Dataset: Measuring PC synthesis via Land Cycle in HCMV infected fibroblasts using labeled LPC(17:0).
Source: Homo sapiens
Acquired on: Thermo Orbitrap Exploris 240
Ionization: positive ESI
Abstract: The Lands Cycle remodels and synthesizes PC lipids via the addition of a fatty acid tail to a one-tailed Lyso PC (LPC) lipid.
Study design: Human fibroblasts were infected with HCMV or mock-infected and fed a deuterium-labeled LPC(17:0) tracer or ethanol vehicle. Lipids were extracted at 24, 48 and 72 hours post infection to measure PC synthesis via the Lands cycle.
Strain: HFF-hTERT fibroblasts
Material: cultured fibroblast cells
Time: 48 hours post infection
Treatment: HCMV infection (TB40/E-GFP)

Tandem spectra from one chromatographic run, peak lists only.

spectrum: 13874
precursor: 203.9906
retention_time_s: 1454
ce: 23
mz: [203.990,53.005,45.944,90.070,136.997,54.918,159.815]
intensity: [999,258,231,223,216,215,205]

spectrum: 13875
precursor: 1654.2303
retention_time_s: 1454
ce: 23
mz: [338.223,1288.125,667.558,315.557,866.679,516.632,532.394,175.197]
intensity: [999,991,985,984,959,888,886,825]

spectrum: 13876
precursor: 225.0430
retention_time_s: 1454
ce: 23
mz: [225.043,59.946,52.054,139.165]
intensity: [999,420,403,380]

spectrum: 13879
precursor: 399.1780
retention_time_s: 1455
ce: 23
mz: [399.178,175.234,86.403,297.928,64.903,57.863]
intensity: [999,34,33,31,30,26]

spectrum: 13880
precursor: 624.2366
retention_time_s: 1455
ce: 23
mz: [295.103,372.349,369.125,224.126,169.989,100.951,237.248]
intensity: [999,838,697,665,637,635,625]

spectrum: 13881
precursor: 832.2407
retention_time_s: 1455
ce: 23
mz: [355.070,299.062,429.090,221.085,415.037,239.095,503.107,281.052,202.066,356.071,359.030,340.932,482.429,372.831,583.312,689.605,175.826,267.283,160.125,283.002,152.847]
intensity: [999,339,193,181,147,147,123,121,112,77,74,74,73,73,71,70,69,69,66,65,61]

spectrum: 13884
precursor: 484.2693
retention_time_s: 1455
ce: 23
mz: [484.275,194.023,102.967,377.271,435.820]
intensity: [999,702,621,612,583]

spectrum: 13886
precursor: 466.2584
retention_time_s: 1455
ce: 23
mz: [233.030,355.117,75.966,291.799,345.066,111.120]
intensity: [999,956,879,869,863,803]

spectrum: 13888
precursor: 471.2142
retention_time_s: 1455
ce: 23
mz: [471.214,407.674,109.918,248.971,331.673,149.888,89.998]
intensity: [999,300,285,281,251,230,226]

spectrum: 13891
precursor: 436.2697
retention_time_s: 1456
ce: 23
mz: [383.882,125.863,293.139,103.950,73.933]
intensity: [999,923,914,865,828]

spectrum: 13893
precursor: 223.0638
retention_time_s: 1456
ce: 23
mz: [223.064,62.021,167.881,123.105,80.099,57.035,148.005,53.983,94.113]
intensity: [999,191,179,166,161,159,155,148,148]

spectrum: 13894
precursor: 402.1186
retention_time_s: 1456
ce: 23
mz: [65.484,55.328,68.618,51.776]
intensity: [999,956,909,860]

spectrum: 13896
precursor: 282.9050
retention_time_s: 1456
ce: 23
mz: [135.084,179.846]
intensity: [999,908]

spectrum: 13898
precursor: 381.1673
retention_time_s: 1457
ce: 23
mz: [381.167,320.820,247.235,252.012,235.238,120.031,143.091,83.099,231.868,173.030]
intensity: [999,85,83,79,79,73,70,69,68,67]

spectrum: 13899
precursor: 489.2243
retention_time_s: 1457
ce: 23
mz: [489.225,418.996,202.127,65.934,165.196,235.917,429.863,274.087,83.874]
intensity: [999,90,86,84,84,83,80,80,71]

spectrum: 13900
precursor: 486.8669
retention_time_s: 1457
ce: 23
mz: [137.608,65.978,122.213,261.705,112.292]
intensity: [999,975,946,913,853]

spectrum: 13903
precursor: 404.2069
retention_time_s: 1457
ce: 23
mz: [62.009,84.916,100.871,309.939,63.073]
intensity: [999,895,885,820,747]

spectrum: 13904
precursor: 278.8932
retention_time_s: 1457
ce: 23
mz: [135.648,58.664,188.138,122.539,124.095,99.746,81.840,94.647]
intensity: [999,971,947,919,911,875,855,840]

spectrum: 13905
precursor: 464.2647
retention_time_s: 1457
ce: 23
mz: [168.859,242.192,302.309,248.808,214.179,109.066,245.740,145.838,97.999]
intensity: [999,933,881,868,859,818,786,773,745]

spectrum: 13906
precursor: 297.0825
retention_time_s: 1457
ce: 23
mz: [146.957,278.225,56.049,286.265,294.888]
intensity: [999,974,920,879,847]

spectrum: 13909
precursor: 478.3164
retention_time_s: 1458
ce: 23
mz: [83.988,220.873,110.899,117.111]
intensity: [999,969,890,872]

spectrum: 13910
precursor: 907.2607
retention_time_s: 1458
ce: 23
mz: [359.027,355.072,651.693,732.185,429.090,809.118,169.017,188.027]
intensity: [999,917,796,795,793,753,719,691]

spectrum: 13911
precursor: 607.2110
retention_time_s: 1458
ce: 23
mz: [251.792,522.829,459.974,387.019,84.060,94.920,245.844]
intensity: [999,893,786,747,703,685,679]

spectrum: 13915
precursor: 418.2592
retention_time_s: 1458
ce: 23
mz: [307.056,127.033,244.861,242.129,275.335,52.947,77.918,73.903]
intensity: [999,998,914,912,908,908,881,851]

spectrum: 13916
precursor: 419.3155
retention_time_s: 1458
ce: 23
mz: [333.908,175.205,175.196,213.172,61.989]
intensity: [999,993,907,883,877]

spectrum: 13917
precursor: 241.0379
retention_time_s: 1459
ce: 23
mz: [57.351,59.683,67.747,70.216]
intensity: [999,956,931,844]

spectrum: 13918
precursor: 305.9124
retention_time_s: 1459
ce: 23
mz: [250.086,291.975,141.106,150.806,160.814,134.116]
intensity: [999,906,877,842,815,782]

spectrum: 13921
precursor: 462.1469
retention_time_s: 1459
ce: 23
mz: [99.851,381.883,195.773,104.085,369.829,369.701,395.202]
intensity: [999,990,986,963,958,913,851]

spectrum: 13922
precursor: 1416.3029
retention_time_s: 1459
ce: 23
mz: [705.179,1272.594,735.705,966.617,740.655,531.247]
intensity: [999,843,798,750,713,699]

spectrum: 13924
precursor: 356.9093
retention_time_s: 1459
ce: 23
mz: [145.999,287.007,80.089,166.794,257.119,59.902,50.022,124.867]
intensity: [999,993,747,741,737,736,722,675]

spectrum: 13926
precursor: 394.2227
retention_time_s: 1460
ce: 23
mz: [170.076,168.977,291.276,192.909,72.062]
intensity: [999,991,986,943,903]

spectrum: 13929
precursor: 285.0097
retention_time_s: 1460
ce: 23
mz: [79.057,122.869,258.972,93.083]
intensity: [999,884,866,765]

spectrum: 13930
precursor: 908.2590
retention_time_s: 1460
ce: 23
mz: [313.310,510.496,628.770,265.309,435.302,170.814,317.915]
intensity: [999,971,934,916,879,865,848]

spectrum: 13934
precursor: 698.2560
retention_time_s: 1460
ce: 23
mz: [295.104,221.084,239.095,369.122,112.017,531.959,617.087,645.403,662.160]
intensity: [999,816,616,551,518,462,460,425,417]

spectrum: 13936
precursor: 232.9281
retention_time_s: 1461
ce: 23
mz: [117.743,130.071,61.432,78.384,169.516,65.251]
intensity: [999,988,984,976,929,865]

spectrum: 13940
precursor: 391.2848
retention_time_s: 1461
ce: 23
mz: [146.829,56.780,90.100]
intensity: [999,988,940]

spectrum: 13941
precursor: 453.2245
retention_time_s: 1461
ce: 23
mz: [453.225,53.066,288.293,408.791]
intensity: [999,372,316,299]

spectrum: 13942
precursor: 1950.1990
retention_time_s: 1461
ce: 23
mz: [647.032,151.372,1200.634,205.365,1704.675,297.817,191.633,1002.029,413.803]
intensity: [999,999,993,905,905,899,851,848,801]

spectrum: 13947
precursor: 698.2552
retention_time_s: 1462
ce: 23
mz: [318.819,141.047,256.729,496.407,85.870]
intensity: [999,949,905,881,875]

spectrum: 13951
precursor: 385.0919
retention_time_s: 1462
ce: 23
mz: [385.091,347.669,382.067,336.138]
intensity: [999,88,83,77]

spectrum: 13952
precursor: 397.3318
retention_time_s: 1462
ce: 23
mz: [397.331,210.229,63.956,368.334]
intensity: [999,502,432,408]

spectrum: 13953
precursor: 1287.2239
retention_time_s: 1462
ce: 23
mz: [1059.867,691.157,901.921,657.244,307.944]
intensity: [999,974,945,941,862]

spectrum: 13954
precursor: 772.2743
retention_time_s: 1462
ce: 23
mz: [346.719,80.968,358.697,200.049,467.127,159.910]
intensity: [999,919,911,904,847,830]

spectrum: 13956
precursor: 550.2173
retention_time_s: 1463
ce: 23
mz: [232.960,371.314,267.955,372.900,129.938,81.986,360.924]
intensity: [999,890,838,829,806,800,784]

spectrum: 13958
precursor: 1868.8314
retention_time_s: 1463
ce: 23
mz: [243.500,1077.080,179.273,326.450,328.076,154.694,163.290]
intensity: [999,992,947,941,894,850,846]

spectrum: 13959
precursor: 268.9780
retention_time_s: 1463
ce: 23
mz: [66.015,118.171,54.005,101.242,158.699,127.465,56.457,85.414]
intensity: [999,986,962,929,917,911,871,867]

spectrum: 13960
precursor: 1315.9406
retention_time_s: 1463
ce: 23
mz: [292.968,314.906,208.927,973.375,525.622]
intensity: [999,901,900,899,797]

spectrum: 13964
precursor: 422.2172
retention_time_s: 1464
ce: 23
mz: [253.971,106.072,123.996,313.324]
intensity: [999,971,947,903]

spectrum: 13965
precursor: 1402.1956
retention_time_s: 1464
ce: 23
mz: [767.697,1200.687,827.596,569.039]
intensity: [999,992,870,738]

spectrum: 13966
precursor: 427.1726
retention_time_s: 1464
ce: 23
mz: [427.171,424.871,168.048,355.956,181.919,202.878]
intensity: [999,165,154,151,148,141]

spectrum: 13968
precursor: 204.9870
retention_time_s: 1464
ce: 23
mz: [204.987,88.978,138.074,90.097,46.031,106.033,58.891,114.016]
intensity: [999,242,128,114,113,113,104,100]

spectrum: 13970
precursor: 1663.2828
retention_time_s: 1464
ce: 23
mz: [1453.780,928.543,861.097,231.595,604.587,179.787,185.827,280.873,321.987]
intensity: [999,928,873,830,819,813,807,803,753]

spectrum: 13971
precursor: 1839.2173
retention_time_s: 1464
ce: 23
mz: [1704.951,1769.064,1627.471,268.930,268.412,618.569,562.807]
intensity: [999,906,890,819,803,791,715]

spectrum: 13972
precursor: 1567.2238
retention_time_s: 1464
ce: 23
mz: [1307.084,521.550,881.556,1223.292,232.747,345.726,189.872,279.980,309.567,209.133,175.080]
intensity: [999,914,907,887,878,866,857,839,821,799,733]

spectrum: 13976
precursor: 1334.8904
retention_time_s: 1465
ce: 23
mz: [202.089,243.159,1175.687,194.897,198.170,209.190,448.195,198.012]
intensity: [999,676,667,640,625,619,605,521]

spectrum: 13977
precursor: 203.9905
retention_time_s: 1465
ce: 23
mz: [203.990,81.986,57.930,53.026]
intensity: [999,173,153,147]

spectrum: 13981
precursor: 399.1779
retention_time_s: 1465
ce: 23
mz: [399.178,93.042,52.057,386.039,56.912]
intensity: [999,29,26,24,23]

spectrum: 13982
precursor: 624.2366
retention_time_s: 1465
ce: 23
mz: [295.103,292.341,621.398,209.014,287.283,301.846,199.184,77.089]
intensity: [999,626,502,476,475,455,442,409]

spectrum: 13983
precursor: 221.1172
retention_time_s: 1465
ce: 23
mz: [221.117,90.977,77.572,53.670,64.561,62.031,56.706,53.496,99.446,108.765]
intensity: [999,256,68,64,60,56,53,52,52,51]

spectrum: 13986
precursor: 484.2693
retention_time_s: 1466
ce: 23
mz: [484.274,113.892,121.069,100.110]
intensity: [999,469,467,441]
